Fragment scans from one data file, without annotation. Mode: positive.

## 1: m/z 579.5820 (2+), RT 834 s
m/z 112.3525 intensiteit 5; m/z 113.3462 intensiteit 5; m/z 132.9185 intensiteit 5; m/z 175.3188 intensiteit 4; m/z 264.9077 intensiteit 6; m/z 268.2988 intensiteit 11; m/z 338.3044 intensiteit 11; m/z 340.3189 intensiteit 16; m/z 439.4554 intensiteit 6; m/z 446.4438 intensiteit 6; m/z 505.0022 intensiteit 5; m/z 579.5804 intensiteit 100; m/z 1154.3204 intensiteit 7

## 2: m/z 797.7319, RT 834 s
m/z 82.0258 intensiteit 34; m/z 133.9447 intensiteit 45; m/z 204.1698 intensiteit 42; m/z 215.0541 intensiteit 46; m/z 245.8913 intensiteit 49; m/z 288.8391 intensiteit 42; m/z 490.4412 intensiteit 46; m/z 497.4477 intensiteit 54; m/z 524.4617 intensiteit 60; m/z 551.4934 intensiteit 91; m/z 552.4929 intensiteit 100

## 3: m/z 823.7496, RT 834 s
m/z 79.8714 intensiteit 44; m/z 81.0557 intensiteit 52; m/z 116.1411 intensiteit 48; m/z 293.3221 intensiteit 52; m/z 551.4911 intensiteit 100; m/z 552.4949 intensiteit 84; m/z 735.2328 intensiteit 57

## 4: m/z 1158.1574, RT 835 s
m/z 172.1735 intensiteit 41; m/z 533.3736 intensiteit 45; m/z 605.5904 intensiteit 100; m/z 607.6017 intensiteit 46; m/z 631.0406 intensiteit 51; m/z 856.3633 intensiteit 48

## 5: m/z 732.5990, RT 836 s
m/z 55.0180 intensiteit 62; m/z 58.9124 intensiteit 27; m/z 60.9089 intensiteit 25; m/z 120.9775 intensiteit 73; m/z 192.9982 intensiteit 81; m/z 290.7847 intensiteit 27; m/z 403.9247 intensiteit 32; m/z 445.2784 intensiteit 100

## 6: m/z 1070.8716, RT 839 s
m/z 184.0729 intensiteit 100; m/z 380.1554 intensiteit 24; m/z 535.1417 intensiteit 19; m/z 582.2187 intensiteit 18

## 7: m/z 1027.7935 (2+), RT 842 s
m/z 156.8569 intensiteit 16; m/z 159.4088 intensiteit 14; m/z 184.0727 intensiteit 19; m/z 222.6532 intensiteit 15; m/z 223.0631 intensiteit 20; m/z 268.2141 intensiteit 17; m/z 285.0082 intensiteit 22; m/z 299.0603 intensiteit 47; m/z 355.0688 intensiteit 100; m/z 356.0707 intensiteit 39; m/z 357.0695 intensiteit 18; m/z 359.0302 intensiteit 57; m/z 371.1033 intensiteit 22; m/z 429.0907 intensiteit 42; m/z 532.3503 intensiteit 21; m/z 684.2540 intensiteit 23; m/z 794.4437 intensiteit 30; m/z 820.7955 intensiteit 21; m/z 875.8583 intensiteit 25; m/z 1112.3811 intensiteit 25; m/z 1826.8306 intensiteit 25

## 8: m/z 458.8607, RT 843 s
m/z 75.0575 intensiteit 3; m/z 100.9793 intensiteit 3; m/z 164.9293 intensiteit 33; m/z 244.8956 intensiteit 12; m/z 262.8777 intensiteit 4; m/z 262.9059 intensiteit 100; m/z 287.6862 intensiteit 5; m/z 296.0848 intensiteit 4; m/z 451.4676 intensiteit 4

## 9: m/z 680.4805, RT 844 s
m/z 197.9591 intensiteit 15; m/z 228.2642 intensiteit 17; m/z 385.4732 intensiteit 16; m/z 438.8085 intensiteit 17; m/z 551.3254 intensiteit 58; m/z 565.5441 intensiteit 18; m/z 607.3926 intensiteit 100; m/z 663.4478 intensiteit 83

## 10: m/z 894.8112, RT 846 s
m/z 72.9908 intensiteit 9; m/z 73.9735 intensiteit 9; m/z 80.0445 intensiteit 9; m/z 183.0774 intensiteit 10; m/z 239.2953 intensiteit 11; m/z 239.9641 intensiteit 11; m/z 253.8654 intensiteit 11; m/z 273.3371 intensiteit 11; m/z 290.0323 intensiteit 12; m/z 366.1682 intensiteit 10; m/z 577.5182 intensiteit 100; m/z 603.5358 intensiteit 16; m/z 702.4222 intensiteit 14; m/z 800.8077 intensiteit 13; m/z 817.6749 intensiteit 14

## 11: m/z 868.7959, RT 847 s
m/z 62.9677 intensiteit 16; m/z 62.9926 intensiteit 19; m/z 90.0002 intensiteit 18; m/z 113.1308 intensiteit 21; m/z 140.0718 intensiteit 20; m/z 276.8732 intensiteit 22; m/z 341.7359 intensiteit 26; m/z 480.8851 intensiteit 22; m/z 551.5048 intensiteit 100; m/z 566.8784 intensiteit 24; m/z 579.5394 intensiteit 30; m/z 674.8237 intensiteit 28

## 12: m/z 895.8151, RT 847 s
m/z 145.0557 intensiteit 13; m/z 275.9313 intensiteit 13; m/z 313.2707 intensiteit 23; m/z 339.2883 intensiteit 17; m/z 479.6592 intensiteit 15; m/z 577.5142 intensiteit 27; m/z 578.5192 intensiteit 100; m/z 606.5500 intensiteit 17; m/z 646.7623 intensiteit 17; m/z 722.4457 intensiteit 21

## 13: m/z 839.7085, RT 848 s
m/z 60.4784 intensiteit 17; m/z 76.3406 intensiteit 21; m/z 97.3326 intensiteit 21; m/z 123.1920 intensiteit 20; m/z 140.2899 intensiteit 21; m/z 147.8527 intensiteit 19; m/z 427.4546 intensiteit 31; m/z 839.7143 intensiteit 100

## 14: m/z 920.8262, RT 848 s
m/z 78.0367 intensiteit 26; m/z 78.9718 intensiteit 31; m/z 106.0250 intensiteit 29; m/z 236.1219 intensiteit 32; m/z 339.2880 intensiteit 47; m/z 535.5428 intensiteit 39; m/z 571.9668 intensiteit 37; m/z 577.5117 intensiteit 75; m/z 603.5333 intensiteit 100; m/z 605.5482 intensiteit 61; m/z 706.9016 intensiteit 35

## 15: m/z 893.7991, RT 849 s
m/z 164.9648 intensiteit 25; m/z 236.1282 intensiteit 28; m/z 244.1521 intensiteit 28; m/z 260.0425 intensiteit 35; m/z 287.3482 intensiteit 34; m/z 297.7935 intensiteit 30; m/z 318.8250 intensiteit 32; m/z 328.3976 intensiteit 31; m/z 452.4149 intensiteit 30; m/z 526.3629 intensiteit 32; m/z 527.5450 intensiteit 34; m/z 577.5157 intensiteit 39; m/z 578.5191 intensiteit 100; m/z 690.7826 intensiteit 34

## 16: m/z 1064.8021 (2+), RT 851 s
m/z 162.9440 intensiteit 19; m/z 199.9587 intensiteit 21; m/z 202.6897 intensiteit 20; m/z 212.8292 intensiteit 24; m/z 223.0676 intensiteit 24; m/z 285.0086 intensiteit 33; m/z 299.0607 intensiteit 56; m/z 355.0700 intensiteit 100; m/z 356.0703 intensiteit 33; m/z 359.0290 intensiteit 45; m/z 536.1998 intensiteit 33; m/z 685.8772 intensiteit 37; m/z 830.8524 intensiteit 32; m/z 907.5663 intensiteit 36; m/z 1215.4452 intensiteit 44; m/z 1660.8263 intensiteit 47; m/z 1682.4666 intensiteit 42; m/z 1871.0027 intensiteit 42

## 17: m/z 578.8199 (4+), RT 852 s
m/z 175.9546 intensiteit 6; m/z 177.6114 intensiteit 5; m/z 203.8303 intensiteit 7; m/z 218.1068 intensiteit 6; m/z 257.5695 intensiteit 7; m/z 277.3061 intensiteit 8; m/z 284.8894 intensiteit 23; m/z 382.8639 intensiteit 100; m/z 509.0323 intensiteit 9; m/z 516.8165 intensiteit 10; m/z 882.6333 intensiteit 12; m/z 914.0021 intensiteit 10; m/z 1121.4564 intensiteit 11

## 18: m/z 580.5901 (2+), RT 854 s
m/z 91.2956 intensiteit 16; m/z 116.3415 intensiteit 12; m/z 124.6635 intensiteit 11; m/z 314.9418 intensiteit 11; m/z 340.3185 intensiteit 24; m/z 527.7538 intensiteit 13; m/z 580.5850 intensiteit 100; m/z 870.5886 intensiteit 12; m/z 1103.2710 intensiteit 15

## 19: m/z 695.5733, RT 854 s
m/z 72.9434 intensiteit 25; m/z 116.9697 intensiteit 31; m/z 170.9292 intensiteit 27; m/z 250.7422 intensiteit 27; m/z 453.2560 intensiteit 27; m/z 695.5666 intensiteit 100

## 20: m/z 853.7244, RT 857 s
m/z 94.8590 intensiteit 6; m/z 321.2611 intensiteit 6; m/z 424.8254 intensiteit 7; m/z 571.4592 intensiteit 9; m/z 853.7213 intensiteit 100

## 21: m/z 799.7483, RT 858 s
m/z 326.0506 intensiteit 13; m/z 524.4764 intensiteit 76; m/z 525.4788 intensiteit 88; m/z 526.4810 intensiteit 100; m/z 547.2642 intensiteit 14; m/z 552.5031 intensiteit 20; m/z 553.5053 intensiteit 56; m/z 554.5079 intensiteit 43

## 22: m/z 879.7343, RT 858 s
m/z 74.0962 intensiteit 13; m/z 121.9756 intensiteit 13; m/z 570.9305 intensiteit 17; m/z 770.9275 intensiteit 15; m/z 792.9504 intensiteit 17; m/z 879.7339 intensiteit 100

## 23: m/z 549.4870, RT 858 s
m/z 51.0516 intensiteit 55; m/z 193.1364 intensiteit 83; m/z 253.7502 intensiteit 86; m/z 264.0569 intensiteit 92; m/z 389.6501 intensiteit 81; m/z 400.2707 intensiteit 100; m/z 454.9260 intensiteit 91

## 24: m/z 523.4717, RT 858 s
m/z 56.0510 intensiteit 77; m/z 77.3413 intensiteit 94; m/z 101.2254 intensiteit 79; m/z 112.8878 intensiteit 100

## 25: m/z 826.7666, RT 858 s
m/z 79.0938 intensiteit 18; m/z 110.9267 intensiteit 16; m/z 512.3663 intensiteit 22; m/z 525.4728 intensiteit 32; m/z 526.4705 intensiteit 45; m/z 527.4830 intensiteit 37; m/z 550.4940 intensiteit 32; m/z 551.4952 intensiteit 44; m/z 552.4980 intensiteit 100; m/z 553.4972 intensiteit 49; m/z 579.5254 intensiteit 25; m/z 580.5270 intensiteit 36; m/z 581.5319 intensiteit 40

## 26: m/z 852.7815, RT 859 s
m/z 74.0964 intensiteit 39; m/z 75.0082 intensiteit 40; m/z 84.0843 intensiteit 43; m/z 116.1353 intensiteit 40; m/z 181.0292 intensiteit 50; m/z 371.3817 intensiteit 51; m/z 551.4897 intensiteit 92; m/z 552.4891 intensiteit 82; m/z 553.4984 intensiteit 89; m/z 578.5075 intensiteit 70; m/z 579.5229 intensiteit 61; m/z 580.5244 intensiteit 85; m/z 581.5223 intensiteit 100; m/z 607.5482 intensiteit 51; m/z 615.3230 intensiteit 51; m/z 781.0335 intensiteit 59

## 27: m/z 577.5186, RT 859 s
m/z 64.8999 intensiteit 63; m/z 213.8559 intensiteit 82; m/z 313.7618 intensiteit 94; m/z 512.3007 intensiteit 100; m/z 567.1438 intensiteit 94

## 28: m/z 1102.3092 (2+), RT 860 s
m/z 163.6661 intensiteit 16; m/z 163.8804 intensiteit 21; m/z 188.7717 intensiteit 19; m/z 203.5023 intensiteit 20; m/z 228.8544 intensiteit 19; m/z 232.4143 intensiteit 20; m/z 246.4260 intensiteit 19; m/z 273.4928 intensiteit 23; m/z 299.0605 intensiteit 46; m/z 329.2300 intensiteit 23; m/z 355.0693 intensiteit 100; m/z 355.9204 intensiteit 24; m/z 356.0715 intensiteit 46; m/z 357.0687 intensiteit 27; m/z 359.0275 intensiteit 60; m/z 360.0269 intensiteit 32; m/z 371.1010 intensiteit 31; m/z 383.6735 intensiteit 25; m/z 429.0900 intensiteit 32; m/z 598.3311 intensiteit 28; m/z 674.1985 intensiteit 28; m/z 1092.2579 intensiteit 30

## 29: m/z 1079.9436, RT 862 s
m/z 86.0960 intensiteit 6; m/z 184.0728 intensiteit 100; m/z 251.8801 intensiteit 7; m/z 336.7876 intensiteit 7; m/z 355.1971 intensiteit 6; m/z 357.3506 intensiteit 6; m/z 684.4235 intensiteit 7; m/z 932.7102 intensiteit 7

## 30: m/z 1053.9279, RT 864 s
m/z 95.9070 intensiteit 5; m/z 104.8686 intensiteit 6; m/z 109.0900 intensiteit 7; m/z 123.9722 intensiteit 6; m/z 184.0728 intensiteit 100; m/z 227.0684 intensiteit 6; m/z 323.0888 intensiteit 7; m/z 415.4627 intensiteit 7; m/z 467.7873 intensiteit 7; m/z 592.0865 intensiteit 7; m/z 857.7194 intensiteit 9

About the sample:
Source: Homo sapiens
MS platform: Thermo Q Exactive Orbitrap
This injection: extract: butanol-methanol 1:1; strain: CWR22res; genotype: empty vector control; material: prostate cancer cells; chromatography: Reversed phase; Acquity CSH C18 (100 x 2.1mm, 1.7um); condition: CWR22res_EV
Study: THEM6-mediated lipid remodelling sustains stress resistance in cancer (Part 3)
